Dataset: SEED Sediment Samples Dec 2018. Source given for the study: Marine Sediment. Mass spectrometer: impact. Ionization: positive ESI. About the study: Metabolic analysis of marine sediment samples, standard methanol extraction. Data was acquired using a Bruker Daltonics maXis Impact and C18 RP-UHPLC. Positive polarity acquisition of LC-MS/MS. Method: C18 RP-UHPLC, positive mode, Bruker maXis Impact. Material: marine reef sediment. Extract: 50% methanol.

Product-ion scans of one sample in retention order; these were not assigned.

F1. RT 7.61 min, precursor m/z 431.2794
<m_z>90.9768 154.1212 158.9644 311.2981 429.3111 431.2797</m_z>
<ab>91 66 161 78 78 999</ab>

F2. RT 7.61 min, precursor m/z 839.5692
<m_z>158.9665 216.9212 226.9514 294.2385 362.9239 839.5700</m_z>
<ab>16 15 32 10 19 999</ab>

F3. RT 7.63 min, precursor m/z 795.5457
<m_z>795.3992 795.5445</m_z>
<ab>6 999</ab>

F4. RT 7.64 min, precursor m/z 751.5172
<m_z>751.5187</m_z>
<ab>999</ab>

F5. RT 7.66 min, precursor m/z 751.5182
<m_z>751.5179</m_z>
<ab>999</ab>

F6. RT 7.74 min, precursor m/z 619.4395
<m_z>393.9704 413.9769 455.9838 475.9908 477.9884 540.0054 558.0150 619.4390</m_z>
<ab>8 5 6 7 16 35 11 999</ab>

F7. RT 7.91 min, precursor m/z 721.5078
<m_z>90.9760 158.9632 174.9512 200.9493 301.2526 301.7530 302.2574 304.2609 305.2653 307.2634 437.1934 438.1936 441.8875 442.3875 721.5065</m_z>
<ab>92 248 51 52 322 145 70 528 137 68 145 34 78 52 999</ab>

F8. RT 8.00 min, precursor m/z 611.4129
<m_z>93.0701 200.9508 219.2133 277.2198 611.4142</m_z>
<ab>39 223 32 34 999</ab>

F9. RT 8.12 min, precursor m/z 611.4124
<m_z>147.1155 158.9626 167.1062 200.9509 216.9227 608.3757 611.4139</m_z>
<ab>14 14 11 112 16 18 999</ab>

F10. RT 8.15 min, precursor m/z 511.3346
<m_z>128.9533 287.0663 511.3351</m_z>
<ab>63 43 999</ab>

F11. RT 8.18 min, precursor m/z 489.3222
<m_z>158.9627 185.1137 216.9178 226.9547 265.0796 487.3193 487.3524 489.3198</m_z>
<ab>60 26 23 34 65 29 28 999</ab>

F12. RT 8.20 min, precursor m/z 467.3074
<m_z>80.9469 128.9538 467.3077</m_z>
<ab>50 39 999</ab>

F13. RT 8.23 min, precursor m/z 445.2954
<m_z>128.9514 445.2933</m_z>
<ab>60 999</ab>

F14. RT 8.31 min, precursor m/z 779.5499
<m_z>158.9618 200.9511 226.9518 227.2015 264.9261 301.2104 378.9179 437.1928 776.5068 779.5482</m_z>
<ab>7 18 13 8 8 9 9 10 14 999</ab>

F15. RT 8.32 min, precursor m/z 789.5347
<m_z>90.9740 128.9563 174.9489 200.9507 226.9499 242.9389 310.9254 378.9146 401.2965 735.5261 753.5064 789.5334</m_z>
<ab>19 14 20 29 25 15 39 34 29 17 14 999</ab>

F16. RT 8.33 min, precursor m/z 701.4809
<m_z>701.4814</m_z>
<ab>999</ab>

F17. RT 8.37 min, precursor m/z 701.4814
<m_z>158.9632 226.9503 362.9205 699.4636 701.4816</m_z>
<ab>12 39 6 9 999</ab>

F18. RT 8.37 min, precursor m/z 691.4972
<m_z>158.9610 226.9511 691.4971</m_z>
<ab>7 13 999</ab>

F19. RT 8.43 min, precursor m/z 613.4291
<m_z>158.9625 200.9521 216.9206 226.9530 318.2391 611.4133 613.4299</m_z>
<ab>78 49 90 36 22 25 999</ab>

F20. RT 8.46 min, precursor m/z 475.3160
<m_z>120.9642 153.0896 171.0977 172.1019 200.9508 233.0890 251.0646 252.0686 363.1894 364.1923 475.3154</m_z>
<ab>177 46 263 24 48 26 999 71 309 62 169</ab>

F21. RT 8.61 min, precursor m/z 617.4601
<m_z>90.9752 200.9489 216.9219 269.9374 289.9425 291.9426 318.2395 329.9561 331.9523 336.2565 351.9636 352.9515 353.9553 354.9365 391.9763 393.9720 411.9848 413.9820 415.9735 455.9863 457.9757 475.9943 477.9889 540.0053 541.0019 558.0134 614.4747 615.5029 617.4602</m_z>
<ab>8 8 10 7 7 6 8 10 13 7 12 8 9 6 8 38 9 13 16 13 9 32 62 118 11 26 15 14 999</ab>

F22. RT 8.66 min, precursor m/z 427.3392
<m_z>90.9762 158.9639 184.8885 226.9516 427.3389</m_z>
<ab>133 185 74 73 999</ab>

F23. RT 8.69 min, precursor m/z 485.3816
<m_z>90.9753 228.2333 242.8498 283.2656 482.2595 485.3809</m_z>
<ab>93 82 49 112 46 999</ab>

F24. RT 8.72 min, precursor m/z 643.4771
<m_z>158.9648 200.9538 226.9487 640.4485 641.4323 643.4753</m_z>
<ab>30 48 30 35 121 999</ab>

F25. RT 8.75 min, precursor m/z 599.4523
<m_z>90.9755 158.9629 200.9482 312.3223 596.5931 597.4193 597.5046 599.4479</m_z>
<ab>32 35 172 33 29 88 50 999</ab>

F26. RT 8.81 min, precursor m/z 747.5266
<m_z>90.9768 140.0684 158.9612 200.9507 216.9240 226.9498 336.9255 342.8683 404.9116 745.5021 747.5235</m_z>
<ab>66 31 76 234 59 120 99 34 59 41 999</ab>

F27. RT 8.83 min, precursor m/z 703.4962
<m_z>90.9757 158.9619 200.9494 226.9505 362.9256 430.9100 699.9798 700.4799 703.4976</m_z>
<ab>28 37 17 124 18 22 20 27 999</ab>

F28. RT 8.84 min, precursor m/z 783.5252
<m_z>158.9621 174.9498 200.9525 226.9529 310.9274 378.9150 384.8578 781.5170 783.5228</m_z>
<ab>74 62 109 151 104 94 37 40 999</ab>

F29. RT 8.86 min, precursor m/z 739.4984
<m_z>158.9618 200.9517 216.9188 226.9531 336.9284 708.4634 708.9639 737.5114 739.4976</m_z>
<ab>48 120 34 44 55 30 28 34 999</ab>

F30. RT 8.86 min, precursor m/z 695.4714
<m_z>158.9633 216.9216 218.9181 226.9496 664.4351 693.4498 695.4702</m_z>
<ab>18 12 8 27 9 14 999</ab>

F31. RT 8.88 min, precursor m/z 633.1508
<m_z>90.9746 158.9621 225.0407 225.0639 226.8684 226.9513 244.8484 294.8658 300.8076 329.2402 334.2293 343.0158 355.0747 357.0705 631.4749 633.1501</m_z>
<ab>26 47 11 13 12 33 9 10 10 38 11 9 12 17 13 999</ab>

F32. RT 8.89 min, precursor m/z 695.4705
<m_z>90.9754 158.9629 200.9509 216.9208 218.9220 226.9523 311.2961 664.4340 664.9336 693.4535 695.4716</m_z>
<ab>86 41 61 64 34 292 43 91 99 270 999</ab>

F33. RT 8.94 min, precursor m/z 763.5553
<m_z>90.9771 158.9653 174.9507 200.9540 216.9202 226.9506 294.9390 310.9312 336.9330 352.8985 354.8928 362.9265 420.8900 494.8340 763.5541</m_z>
<ab>20 21 8 23 32 91 10 11 9 24 9 13 10 9 999</ab>

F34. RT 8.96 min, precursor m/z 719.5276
<m_z>90.9772 200.9525 226.9498 310.8350 310.9263 378.9186 531.3739 719.5288</m_z>
<ab>7 10 10 6 14 6 10 999</ab>

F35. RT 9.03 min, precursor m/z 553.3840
<m_z>90.9762 158.9651 184.8907 216.9238 226.9478 550.6293 551.6317 553.3829</m_z>
<ab>64 54 69 88 118 534 309 999</ab>

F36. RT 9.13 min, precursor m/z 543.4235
<m_z>64.9769 90.9759 184.8886 200.9502 216.9181 226.8741 226.9457 294.8618 543.4238</m_z>
<ab>33 15 40 318 23 16 16 24 999</ab>

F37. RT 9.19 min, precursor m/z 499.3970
<m_z>90.9754 158.9623 184.8886 226.9506 252.8736 294.9387 499.3980</m_z>
<ab>283 506 165 272 118 43 999</ab>

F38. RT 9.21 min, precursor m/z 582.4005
<m_z>174.9518 184.8887 226.9517 242.8437 252.8750 310.8397 378.8173 582.4034</m_z>
<ab>39 72 62 73 69 49 38 999</ab>

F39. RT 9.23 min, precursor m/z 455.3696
<m_z>184.8873 252.8749 455.3698</m_z>
<ab>148 43 999</ab>

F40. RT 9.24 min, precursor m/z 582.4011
<m_z>184.8862 252.8779 310.8353 312.8307 320.8627 582.4006</m_z>
<ab>198 93 58 55 108 999</ab>
